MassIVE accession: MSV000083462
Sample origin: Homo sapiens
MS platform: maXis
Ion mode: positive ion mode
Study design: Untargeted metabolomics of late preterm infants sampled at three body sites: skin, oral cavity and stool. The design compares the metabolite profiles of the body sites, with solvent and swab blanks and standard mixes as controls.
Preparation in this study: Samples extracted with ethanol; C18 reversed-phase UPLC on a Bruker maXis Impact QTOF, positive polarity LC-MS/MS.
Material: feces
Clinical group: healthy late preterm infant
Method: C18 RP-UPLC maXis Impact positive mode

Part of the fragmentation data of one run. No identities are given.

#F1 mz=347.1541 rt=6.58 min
dominant, >50%: [105.0319]
major, 20-50%: [106.0352, 163.0727, 164.0762]
minor, 5-20%: [107.0367, 136.0523, 149.0568, 165.0772, 197.0096, 215.0183]
trace, <5%: [77.0376, 95.0485, 160.9895, 166.0825, 178.9996, 235.0342, 291.0939, 345.1978]

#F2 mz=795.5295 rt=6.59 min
dominant, >50%: [795.5283]
trace, <5%: [89.0570, 133.0844, 135.0910, 153.0916, 163.0757, 177.1111, 181.1192, 184.0717, 189.1081, 227.1220, 353.2157, 362.1161, 365.1353, 435.0767, 450.2070, 451.1733, 451.2616, 452.2008, 453.2552, 453.2912, 457.1130, 496.3303, 792.4542, 792.9532, 793.3976, 793.4557, 793.9531]

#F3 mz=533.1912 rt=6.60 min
dominant, >50%: [105.0316, 163.0726, 362.1216, 503.1284]
major, 20-50%: [504.1318]
minor, 5-20%: [106.0348, 164.0759, 197.0084, 215.0190, 359.0744, 363.1245, 399.1047, 505.1327, 521.1384]
trace, <5%: [160.9882, 178.9981, 255.0497, 295.0807, 301.1053, 313.0911, 341.0641, 364.1183, 381.0946, 400.1084, 417.1141, 507.1217, 522.1427, 531.3552]

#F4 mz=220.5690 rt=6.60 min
dominant, >50%: [105.0315, 197.0089, 215.0198]
major, 20-50%: [150.9816, 178.9986]
minor, 5-20%: [77.0378, 95.0476, 160.9873, 168.9911, 198.0126, 216.0221]
trace, <5%: [106.0354, 116.9990, 132.9727, 149.9868, 151.9867, 166.9979, 200.9804, 202.0146, 209.0216]

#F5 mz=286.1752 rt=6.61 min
dominant, >50%: [170.0927, 240.1708, 286.1758]
major, 20-50%: [91.0531, 103.0520, 107.0461, 131.0473, 138.1252, 148.1103, 184.1091, 216.0962]
minor, 5-20%: [79.0522, 105.0370, 105.0683, 106.0613, 108.0508, 139.1290, 150.1253, 168.0780, 169.0860, 171.0971, 182.0949, 183.1012, 238.1556, 241.1712]
trace, <5%: [80.0501, 94.0627, 156.0797]

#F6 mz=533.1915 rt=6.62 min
dominant, >50%: [105.0317, 163.0726, 362.1214, 503.1283]
major, 20-50%: [504.1311]
minor, 5-20%: [106.0350, 164.0756, 197.0090, 215.0187, 359.0734, 363.1248, 399.1039, 505.1349, 521.1383, 531.3555]
trace, <5%: [160.9893, 178.9979, 209.0608, 237.0378, 255.0486, 295.0826, 301.1032, 313.0899, 341.0624, 364.1192, 400.1090, 507.1150, 522.1401]

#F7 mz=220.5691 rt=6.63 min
dominant, >50%: [105.0322, 197.0085, 215.0191]
major, 20-50%: [150.9812, 178.9981]
minor, 5-20%: [77.0369, 95.0472, 116.9977, 148.9880, 160.9885, 168.9923, 180.0012, 198.0105, 216.0225, 219.0096]
trace, <5%: [56.9683, 106.0312, 152.9839, 161.0927, 161.9898, 165.9880, 169.9924, 209.0225]

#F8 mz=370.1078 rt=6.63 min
dominant, >50%: [105.0316]
major, 20-50%: [163.0717]
minor, 5-20%: [77.0379, 106.0354, 168.9910, 209.0235, 212.9802, 235.0012, 253.0108, 368.1370]
trace, <5%: [95.0474, 148.9858, 150.9822, 153.9917, 262.9944, 357.0373]

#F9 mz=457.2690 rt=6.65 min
dominant, >50%: [457.2685]
trace, <5%: [95.0862, 105.0317, 109.1001, 117.0682, 131.0828, 135.0426, 145.0619, 149.0572, 149.0955, 163.0733, 183.1128, 197.0116, 201.1270, 247.1290, 265.1392, 291.1537, 313.1519, 454.1833]

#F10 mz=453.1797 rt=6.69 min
dominant, >50%: [453.1800]
minor, 5-20%: [105.0327, 155.0681, 163.1309]
trace, <5%: [83.0479, 89.0569, 101.0948, 107.0683, 111.0424, 145.1198, 149.0564, 156.0711, 157.0831, 163.0252, 173.0783, 181.0353, 197.0097, 215.0195, 217.1014, 255.1538, 261.1288, 267.0495, 285.0598, 295.0686, 311.0405, 313.1602, 317.1857, 331.1432]

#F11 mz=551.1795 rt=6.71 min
dominant, >50%: [149.0569]
minor, 5-20%: [105.0312, 150.0604, 193.0822]
trace, <5%: [163.0722, 548.3717]

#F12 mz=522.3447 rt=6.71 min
dominant, >50%: [184.0698]
major, 20-50%: [104.1049]
minor, 5-20%: [522.3441]
trace, <5%: [86.0948, 105.0322, 105.1097, 124.9969, 149.0565, 163.0716, 185.0737, 258.1077, 339.2833, 348.1034, 475.0947, 503.1266, 504.3369, 505.3387]

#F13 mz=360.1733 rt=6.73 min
dominant, >50%: [105.0314, 163.0722]
minor, 5-20%: [106.0349, 164.0757, 197.0081, 215.0186]
trace, <5%: [77.0373, 95.0474, 160.9885, 178.9978]

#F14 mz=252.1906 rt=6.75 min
dominant, >50%: [150.1246, 206.1856]
major, 20-50%: [94.0629, 136.1095, 138.1253, 164.1398, 252.1912]
minor, 5-20%: [80.0486, 105.0301, 108.0778, 151.1282, 163.1340, 182.1117, 196.1302, 197.0100, 207.1916, 215.0168]
trace, <5%: [107.0724, 126.0521, 148.1104, 178.9981]

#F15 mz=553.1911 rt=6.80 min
dominant, >50%: [553.1925]
major, 20-50%: [333.0880]
minor, 5-20%: [149.0572, 163.0711, 431.1583]
trace, <5%: [95.0831, 105.0313, 106.0481, 125.0951, 149.0950, 150.0606, 164.0743, 193.0815, 227.1208, 229.9833, 233.0712, 245.1331, 293.2048, 310.0446, 333.0254, 334.0069, 334.0910, 335.0939, 388.2975, 414.0698, 432.1611, 433.1646]

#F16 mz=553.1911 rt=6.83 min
dominant, >50%: [553.1918]
major, 20-50%: [333.0877]
minor, 5-20%: [105.0309, 149.0571, 163.0709, 431.1589]
trace, <5%: [89.0586, 109.0976, 121.0623, 133.0828, 164.0777, 165.0904, 177.1110, 227.1204, 233.0723, 293.2029, 315.9896, 333.0466, 334.0930, 379.1973, 399.0995, 414.0710, 415.0646, 432.1633, 503.1167, 521.1456, 550.3273, 551.3210]

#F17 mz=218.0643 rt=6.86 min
dominant, >50%: [105.0317, 150.9812, 215.0172]
major, 20-50%: [95.0470, 178.9978, 197.0089]
minor, 5-20%: [77.0366, 106.0349, 149.9857, 160.9890, 163.0709, 168.9905, 198.0146, 216.0226]
trace, <5%: [196.9855, 209.0249, 212.9771]

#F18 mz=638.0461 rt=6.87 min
dominant, >50%: [89.0576, 133.0826, 177.1075, 247.2005]
major, 20-50%: [121.0619, 124.0775, 144.0744, 166.0871, 291.2243, 337.1965, 365.1272, 407.1953, 451.2175, 495.2422]
minor, 5-20%: [80.0534, 87.0415, 102.0654, 146.0909, 147.0772, 165.0853, 175.0930, 221.1323, 355.2083, 363.1677, 408.1969, 452.2185, 539.2689, 635.4136]

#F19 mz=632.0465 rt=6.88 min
dominant, >50%: [89.0576, 133.0827]
major, 20-50%: [102.0651, 121.0613, 124.0770, 144.0735, 165.0871, 177.1076, 247.1995, 291.2244, 337.1969, 407.1926, 451.2186]
minor, 5-20%: [85.0979, 87.0414, 146.0910, 147.0765, 149.0926, 155.0967, 166.0874, 175.0915, 188.0976, 221.1325, 248.2035, 337.0950, 355.2074, 363.1699, 495.2447]

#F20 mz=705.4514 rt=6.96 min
dominant, >50%: [133.0888, 247.2108, 702.4266]
major, 20-50%: [89.0617, 121.0668, 124.0831, 177.1160, 291.2376, 702.9285, 703.4299]
minor, 5-20%: [87.0458, 102.0698, 134.0927, 144.0797, 146.0977, 147.0834, 155.1028, 165.0943, 166.0942, 188.1075, 221.1433, 248.2150, 292.2402, 365.1426, 407.2120, 451.2379, 495.2669, 703.9354]

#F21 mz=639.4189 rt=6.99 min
dominant, >50%: [133.0896, 247.2123, 636.3908, 636.8920]
major, 20-50%: [89.0621, 121.0678, 165.0953, 177.1173, 291.2393, 637.3951]
minor, 5-20%: [85.1038, 87.0466, 102.0707, 124.0842, 131.0742, 144.0814, 146.0987, 147.0847, 155.1036, 166.0953, 188.1084, 221.1448, 248.2158, 292.2433, 407.2161, 451.2415, 495.2668, 637.8937]

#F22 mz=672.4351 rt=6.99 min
dominant, >50%: [89.0620, 133.0896, 177.1167, 247.2120, 291.2399]
major, 20-50%: [121.0682, 144.0808, 147.0844, 165.0954, 166.0955, 407.2137, 451.2421, 495.2675]
minor, 5-20%: [85.1036, 87.0462, 149.0998, 188.1085, 221.1453, 248.2155, 292.2430, 363.1866, 452.2441, 539.2943, 639.4022, 647.3823, 647.8832, 669.4016, 669.9028]

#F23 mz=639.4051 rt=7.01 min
dominant, >50%: [639.3996]
minor, 5-20%: [89.0621, 133.0895, 247.2127, 636.3906, 636.8926]
trace, <5%: [71.0882, 85.1034, 87.0465, 102.0707, 121.0683, 124.0837, 144.0812, 146.0986, 147.0842, 149.1000, 155.1038, 165.0956, 166.0957, 177.1171, 221.1453, 248.2157, 291.2398, 407.2139, 451.2420, 495.2679, 637.3937, 637.8951]

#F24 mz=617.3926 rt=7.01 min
dominant, >50%: [617.3857]
minor, 5-20%: [89.0623, 133.0894, 247.2123, 614.3762, 614.8780]
trace, <5%: [87.0465, 102.0703, 121.0680, 124.0842, 144.0809, 147.0848, 155.1045, 165.0955, 166.0959, 177.1170, 221.1443, 248.2155, 291.2395, 407.2135, 451.2431, 476.0056, 478.0007, 495.2685, 540.0189, 558.0302, 615.3800, 615.8816]

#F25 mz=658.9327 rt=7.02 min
dominant, >50%: [89.0626, 133.0894, 247.2129]
major, 20-50%: [121.0680, 144.0808, 165.0953, 166.0951, 177.1171, 291.2405, 407.2147, 451.2404]
minor, 5-20%: [85.1038, 87.0464, 102.0712, 124.0847, 134.0938, 146.0982, 147.0852, 149.1001, 155.1031, 188.1091, 210.1227, 221.1440, 248.2169, 292.2427, 363.1855, 365.1428, 495.2679]

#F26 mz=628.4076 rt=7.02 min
dominant, >50%: [89.0620, 133.0892, 177.1168, 247.2124]
major, 20-50%: [121.0677, 144.0808, 165.0955, 291.2389, 407.2137, 451.2426, 495.2686, 603.3541, 625.3754]
minor, 5-20%: [71.0880, 85.1038, 87.0472, 147.0843, 166.0949, 221.1445, 248.2154, 292.2430, 363.1876, 408.2182, 496.2736, 539.2989, 595.3681, 603.8565, 625.8748]

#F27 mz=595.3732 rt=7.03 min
dominant, >50%: [595.3711]
minor, 5-20%: [133.0893, 247.2121, 592.3625, 592.8630]
trace, <5%: [71.0874, 85.1031, 87.0461, 89.0618, 102.0702, 121.0677, 124.0843, 144.0811, 146.0992, 147.0839, 149.0995, 165.0947, 166.0949, 177.1168, 221.1447, 248.2151, 291.2394, 363.1855, 407.2133, 451.2407, 495.2675, 593.3654, 593.8693]

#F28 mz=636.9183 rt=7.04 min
dominant, >50%: [89.0614, 133.0889]
major, 20-50%: [121.0677, 144.0812, 166.0950, 177.1171, 247.2120, 291.2395, 337.1137, 407.2133, 451.2389]
minor, 5-20%: [85.1029, 87.0466, 102.0699, 124.0841, 135.0838, 147.0844, 149.1004, 163.1161, 165.0943, 188.1063, 221.1458, 248.2148, 338.1182, 363.1864, 495.2690, 539.2908, 633.4340]

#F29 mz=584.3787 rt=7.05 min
dominant, >50%: [89.0616, 133.0899, 177.1166, 247.2117, 581.3478]
major, 20-50%: [121.0672, 144.0812, 147.0843, 155.0150, 165.0955, 166.0951, 291.2392, 363.1862, 407.2140, 451.2391, 495.2662, 559.3240, 559.8272, 582.3502]
minor, 5-20%: [85.1032, 135.0845, 149.1004, 175.1007, 221.1432, 393.2346, 408.2176, 452.2436, 539.2988]

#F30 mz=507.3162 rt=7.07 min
dominant, >50%: [507.3167]
minor, 5-20%: [89.0616, 121.0671, 133.0896, 504.3071, 504.8089, 505.3083]
trace, <5%: [144.0816, 147.0840, 149.0621, 149.0987, 149.1371, 165.0943, 166.0959, 177.1166, 221.1452, 233.0777, 247.2112, 248.2145, 251.0882, 277.1028, 291.2375, 363.1873, 407.2116, 435.2308, 451.2396, 495.2650]

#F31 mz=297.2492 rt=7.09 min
dominant, >50%: [183.1421]
major, 20-50%: [95.0876, 169.1624]
minor, 5-20%: [81.0718, 93.0718, 107.0873, 109.1038, 121.1037, 135.1209, 141.1301, 169.1247, 184.1458, 251.2430]
trace, <5%: [67.0551, 79.0576, 91.0567, 95.0514, 97.1045, 99.0824, 113.0618, 123.1198, 127.0777, 139.1143, 151.1532, 153.1311, 170.1664, 261.2273, 279.2376]

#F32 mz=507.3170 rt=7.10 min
dominant, >50%: [149.0632]
major, 20-50%: [121.0676, 504.3080, 504.8104]
minor, 5-20%: [89.0625, 105.0363, 133.0893, 135.0831, 147.0841, 149.0995, 150.0673, 165.0953, 177.1174, 247.2141, 407.2124, 433.1996, 434.2065, 435.2064, 451.2373, 453.2097, 495.2695, 505.3019]
trace, <5%: [85.1035, 144.0765, 155.0685, 333.1969, 363.1848, 452.2406]

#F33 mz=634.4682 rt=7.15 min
dominant, >50%: [133.0897, 247.2133, 291.2408, 337.1132]
major, 20-50%: [89.0619, 121.0672, 147.0852, 165.0951, 177.1177, 338.1176, 617.4390, 634.4603]
minor, 5-20%: [71.0877, 85.1036, 127.1516, 135.0844, 149.1005, 209.1233, 221.1440, 248.2130, 273.2291, 292.2429, 335.2686, 491.2944, 618.4467, 631.3913, 631.4500, 632.4577]

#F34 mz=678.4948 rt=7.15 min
dominant, >50%: [365.1456]
major, 20-50%: [133.0894, 337.1135]
minor, 5-20%: [89.0621, 121.0682, 165.0956, 177.1169, 247.2122, 291.2404, 292.2438, 338.1161, 366.1489, 661.4692, 675.4815, 678.4907]
trace, <5%: [147.0840, 149.0997, 184.0782, 209.1246, 221.1448, 248.2158, 261.2294, 385.1870, 451.2390, 497.3349, 662.4709, 675.4283, 676.4830]

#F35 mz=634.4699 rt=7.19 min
dominant, >50%: [337.1156]
major, 20-50%: [89.0622, 133.0901, 177.1172, 247.2128, 291.2411, 338.1176]
minor, 5-20%: [121.0673, 144.0809, 147.0858, 149.1004, 165.0958, 209.1255, 261.2314, 305.2577, 371.2207, 407.2142, 617.4398, 631.3943, 631.4568, 632.3857, 632.4558]
trace, <5%: [131.0751, 166.0981, 292.2417, 319.2331, 363.1880, 631.8984]

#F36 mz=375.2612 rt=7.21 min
dominant, >50%: [375.2630]
minor, 5-20%: [149.0640]
trace, <5%: [85.1071, 97.1021, 249.1158, 353.2113, 371.2241]

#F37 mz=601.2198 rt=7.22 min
dominant, >50%: [601.2203]
minor, 5-20%: [233.0850, 381.1054, 479.1806]
trace, <5%: [89.0626, 105.0362, 121.0686, 133.0897, 149.0640, 163.0793, 171.0469, 177.1175, 234.0881, 261.1166, 261.2285, 365.1459, 382.1086, 383.1107, 409.1386, 421.1377, 480.1839, 599.3652]

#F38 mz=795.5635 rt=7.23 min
dominant, >50%: [795.5640]
trace, <5%: [133.0907, 177.1176, 792.4800, 793.4878, 793.5482, 793.9923]

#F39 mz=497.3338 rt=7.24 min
dominant, >50%: [497.3342]
minor, 5-20%: [133.0901, 494.3240, 494.8278]
trace, <5%: [83.0869, 85.1053, 89.0630, 102.0722, 134.0948, 144.0825, 177.1168, 184.0787, 233.0805, 251.0878, 277.1011, 333.2055, 415.2000, 433.2062, 451.2168, 472.3153, 495.3337]

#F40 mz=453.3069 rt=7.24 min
dominant, >50%: [453.3058]
major, 20-50%: [450.2974, 450.7994]
minor, 5-20%: [89.0620, 133.0896, 177.1177, 277.1045, 451.2932]
trace, <5%: [85.1043, 89.0471, 90.0690, 105.0711, 107.0841, 124.0855, 144.0827, 149.0655, 161.0614, 163.0341, 177.0586, 205.0530, 207.0584, 233.0788, 251.0616, 321.1284, 333.1979, 365.1586, 428.2794, 451.2363]

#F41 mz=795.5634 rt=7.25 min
dominant, >50%: [795.5630]
trace, <5%: [89.0630, 133.0886, 177.1176, 793.5063, 793.5517]

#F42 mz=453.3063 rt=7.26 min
dominant, >50%: [453.3055]
major, 20-50%: [450.2970, 450.7988]
minor, 5-20%: [89.0616, 133.0897, 451.2990]
trace, <5%: [85.1042, 102.0694, 107.0684, 144.0801, 161.0657, 177.1147, 205.0553, 207.0593, 233.0769, 251.0612, 251.0859, 277.1058, 318.2141, 333.1969, 419.2255, 428.2820, 428.7808, 437.2489]

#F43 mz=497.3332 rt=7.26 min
dominant, >50%: [497.3313]
minor, 5-20%: [89.0623, 133.0900, 494.3246, 494.8246]
trace, <5%: [85.1036, 124.0833, 144.0820, 163.0321, 166.0953, 177.1173, 184.0798, 207.0600, 221.1442, 241.2212, 289.1728, 333.1961, 415.1986, 433.2061, 472.2980, 481.2780, 494.7645, 495.3277]

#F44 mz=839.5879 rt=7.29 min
dominant, >50%: [839.5877]
trace, <5%: [89.0619, 133.0885, 177.1159, 835.6371, 836.6341, 837.5734]

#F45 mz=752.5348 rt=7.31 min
dominant, >50%: [751.5324]
major, 20-50%: [752.5361]

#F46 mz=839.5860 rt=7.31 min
dominant, >50%: [839.5865]
trace, <5%: [89.0617, 133.0881, 177.1159, 836.6368, 837.5703]

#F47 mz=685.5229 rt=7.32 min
dominant, >50%: [89.0616, 133.0890, 177.1162]
minor, 5-20%: [71.0881, 85.1038, 87.0467, 99.1201, 107.0707, 111.1188, 113.1348, 117.0938, 127.1519, 134.0918, 175.1010, 183.2155, 221.1426, 682.4285, 682.9231, 683.4463]
trace, <5%: [131.0729, 144.0786, 227.2399, 265.1668, 315.2978, 503.3163, 636.4111, 683.9305, 685.5240]

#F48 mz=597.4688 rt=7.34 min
dominant, >50%: [89.0616, 133.0889, 177.1159]
major, 20-50%: [85.1030]
minor, 5-20%: [71.0881, 113.1345, 117.0945, 127.1511, 134.0912, 221.1423, 415.2658, 595.3987]
trace, <5%: [86.1071, 87.0454, 90.0657, 97.1031, 99.1185, 111.1201, 131.0741, 178.1201, 183.2187, 227.2424, 271.2694, 318.2144, 327.2115, 362.2450, 371.2345, 416.2613]

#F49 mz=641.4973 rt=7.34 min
dominant, >50%: [89.0619, 133.0890]
major, 20-50%: [177.1162]
minor, 5-20%: [85.1029, 87.0464, 99.1190, 113.1343, 117.0933, 127.1510, 134.0917, 178.1198, 183.2142, 221.1435, 639.4154]
trace, <5%: [71.0874, 111.1196, 131.0738, 175.1001, 227.2427, 265.1751, 271.2742, 315.2998, 340.2237, 362.2413, 459.2832, 472.3088, 638.3859, 639.9082]

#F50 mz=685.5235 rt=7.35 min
dominant, >50%: [89.0617, 133.0886, 177.1163]
minor, 5-20%: [85.1029, 87.0455, 111.1195, 113.1347, 117.0929, 127.1506, 131.0724, 134.0907, 183.2140, 221.1438, 503.3189, 619.4448, 682.4182, 682.4581, 682.9233, 683.4343, 685.5226]
trace, <5%: [71.0873, 99.1194, 178.1192, 227.2418, 265.1713, 271.2727, 283.1822, 315.2949]

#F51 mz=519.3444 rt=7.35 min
dominant, >50%: [517.3823, 519.3434]
minor, 5-20%: [133.0887, 516.3366, 516.8381]
trace, <5%: [87.0459, 89.0614, 102.0701, 124.0831, 144.0811, 166.0927, 177.1175, 196.0922, 221.1429, 251.0872, 289.1676, 333.1947, 377.2256, 431.1647, 449.1726, 450.1672, 451.1777, 494.3279, 517.8422]
